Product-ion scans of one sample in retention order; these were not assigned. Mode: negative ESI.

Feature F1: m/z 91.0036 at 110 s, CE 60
#mass/charge,Abundance
56.810,96
63.328,89
66.114,86
70.770,100
71.618,87
76.118,89
84.948,83

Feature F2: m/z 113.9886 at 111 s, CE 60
#mass/charge,Abundance
68.996,100
69.999,98
113.989,5

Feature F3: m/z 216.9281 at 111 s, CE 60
#mass/charge,Abundance
78.959,100
96.960,7
96.970,44
198.919,2

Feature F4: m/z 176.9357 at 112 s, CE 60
#mass/charge,Abundance
62.964,1
78.959,100
158.925,9
176.936,6

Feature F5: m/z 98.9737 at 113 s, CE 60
#mass/charge,Abundance
71.014,2
78.959,37
80.963,100
81.953,3
98.974,13

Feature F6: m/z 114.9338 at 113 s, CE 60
#mass/charge,Abundance
68.996,100
69.999,3
78.959,4
97.931,18
114.934,20

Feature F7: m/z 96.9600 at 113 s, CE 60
#mass/charge,Abundance
78.959,100
96.960,4

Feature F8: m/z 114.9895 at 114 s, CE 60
#mass/charge,Abundance
68.996,100
69.999,2
78.959,4
97.931,21
114.990,3

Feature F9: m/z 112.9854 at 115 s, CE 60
#mass/charge,Abundance
68.996,100
112.986,3

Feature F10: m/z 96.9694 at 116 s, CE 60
#mass/charge,Abundance
78.959,100
96.970,10

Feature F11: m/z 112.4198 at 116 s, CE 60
#mass/charge,Abundance
68.996,100

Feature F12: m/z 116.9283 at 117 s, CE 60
#mass/charge,Abundance
73.029,1
99.926,85
116.929,100

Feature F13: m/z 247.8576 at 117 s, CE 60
#mass/charge,Abundance
78.959,100
99.948,2
134.102,2
185.902,4
191.934,5
235.883,2
247.858,73

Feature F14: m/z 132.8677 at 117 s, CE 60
#mass/charge,Abundance
71.014,3
75.009,3
78.959,90
88.899,2
96.970,100
100.038,2
114.887,2
115.004,5
132.868,63

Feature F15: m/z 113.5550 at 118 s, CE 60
#mass/charge,Abundance
68.996,100
69.999,91

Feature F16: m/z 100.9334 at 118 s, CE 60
#mass/charge,Abundance
52.616,3
54.168,4
59.542,4
69.132,3
80.788,4
83.931,17
89.696,4
95.494,4
100.934,100

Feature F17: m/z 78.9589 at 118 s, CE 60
#mass/charge,Abundance
62.964,1
78.959,100

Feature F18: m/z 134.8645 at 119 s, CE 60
#mass/charge,Abundance
59.916,2
64.981,3
70.026,3
78.959,53
96.970,44
99.926,5
134.865,100

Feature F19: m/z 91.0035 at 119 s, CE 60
#mass/charge,Abundance
59.424,87
74.003,89
85.098,100
89.317,99

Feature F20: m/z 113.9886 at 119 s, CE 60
#mass/charge,Abundance
68.996,100
69.999,97
113.989,5

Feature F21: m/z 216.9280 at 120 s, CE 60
#mass/charge,Abundance
78.959,100
96.960,6
96.970,43
198.918,2

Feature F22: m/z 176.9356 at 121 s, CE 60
#mass/charge,Abundance
78.959,100
158.925,9
176.936,5

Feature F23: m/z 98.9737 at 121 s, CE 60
#mass/charge,Abundance
59.959,1
78.959,38
80.963,100
81.953,5
93.121,1
98.974,13

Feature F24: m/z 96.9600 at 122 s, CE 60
#mass/charge,Abundance
78.959,100
96.960,3

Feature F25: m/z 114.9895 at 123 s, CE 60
#mass/charge,Abundance
68.996,100
69.999,4
78.959,5
97.931,21
114.990,2

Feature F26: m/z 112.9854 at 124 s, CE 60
#mass/charge,Abundance
68.996,100
112.986,2

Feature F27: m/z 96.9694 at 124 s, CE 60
#mass/charge,Abundance
78.959,100
96.970,9

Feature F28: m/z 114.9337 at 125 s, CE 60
#mass/charge,Abundance
68.996,100
69.999,2
78.959,4
97.931,18
114.934,21

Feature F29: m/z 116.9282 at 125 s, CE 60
#mass/charge,Abundance
73.029,1
99.926,86
116.929,100

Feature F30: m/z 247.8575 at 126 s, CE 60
#mass/charge,Abundance
56.070,2
68.996,2
78.959,100
86.108,2
87.925,2
185.903,5
191.933,4
247.858,74

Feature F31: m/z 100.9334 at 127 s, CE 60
#mass/charge,Abundance
68.965,5
83.931,16
100.934,100

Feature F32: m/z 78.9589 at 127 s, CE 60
#mass/charge,Abundance
62.964,1
78.959,100

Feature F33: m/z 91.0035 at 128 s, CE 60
#mass/charge,Abundance
51.393,83
61.638,100
67.551,90
73.328,98

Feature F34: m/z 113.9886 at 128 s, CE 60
#mass/charge,Abundance
68.996,100
69.999,95
113.989,5

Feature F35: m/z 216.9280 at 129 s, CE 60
#mass/charge,Abundance
78.959,100
96.960,6
96.970,43
198.918,2

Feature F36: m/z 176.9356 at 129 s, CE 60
#mass/charge,Abundance
62.964,1
78.959,100
158.925,8
176.936,6

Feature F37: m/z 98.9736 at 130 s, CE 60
#mass/charge,Abundance
56.087,1
78.959,36
80.963,100
81.953,6
98.974,13

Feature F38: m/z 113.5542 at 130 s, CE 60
#mass/charge,Abundance
68.996,100
69.999,90

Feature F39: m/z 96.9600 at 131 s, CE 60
#mass/charge,Abundance
78.959,100
96.960,3

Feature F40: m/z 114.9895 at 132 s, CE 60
#mass/charge,Abundance
68.996,100
69.999,2
78.959,5
97.931,19
114.990,3

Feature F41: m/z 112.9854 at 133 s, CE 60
#mass/charge,Abundance
68.996,100
112.986,2

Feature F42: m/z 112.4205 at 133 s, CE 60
#mass/charge,Abundance
68.996,100

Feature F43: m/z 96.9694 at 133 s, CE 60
#mass/charge,Abundance
78.959,100
96.970,9

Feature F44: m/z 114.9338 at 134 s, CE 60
#mass/charge,Abundance
68.996,100
69.999,3
78.959,4
96.970,1
97.931,18
114.934,22

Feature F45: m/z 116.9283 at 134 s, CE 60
#mass/charge,Abundance
73.029,1
99.926,88
116.929,100

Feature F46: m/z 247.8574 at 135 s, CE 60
#mass/charge,Abundance
68.996,3
78.959,100
173.923,4
185.903,4
247.858,66

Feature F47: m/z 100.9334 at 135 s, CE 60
#mass/charge,Abundance
67.062,4
73.030,6
83.931,14
100.934,100

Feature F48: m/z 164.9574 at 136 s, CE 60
#mass/charge,Abundance
78.959,100
96.970,53

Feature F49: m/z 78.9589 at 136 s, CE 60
#mass/charge,Abundance
62.964,1
78.959,100

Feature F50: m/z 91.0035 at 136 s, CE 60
#mass/charge,Abundance
50.183,67
56.642,71
67.151,80
67.850,74
80.992,100

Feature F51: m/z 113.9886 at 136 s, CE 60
#mass/charge,Abundance
68.996,100
69.999,95
113.989,5

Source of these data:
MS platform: Thermo Q Exactive Orbitrap
Sample: material: salicylic acid, abscisic acid, jasmonic acid, hydroxytyrosol mix; run type: standard; method: negative mode; chromatography: Reversed phase; ACQUITY UPLC BEH C18 (100 x 2.1mm,1.7um)
Dataset: Untargeted metabolomics of Quercus ilex seedlings under drought and Phytophthora cinnamomi inoculation stresses
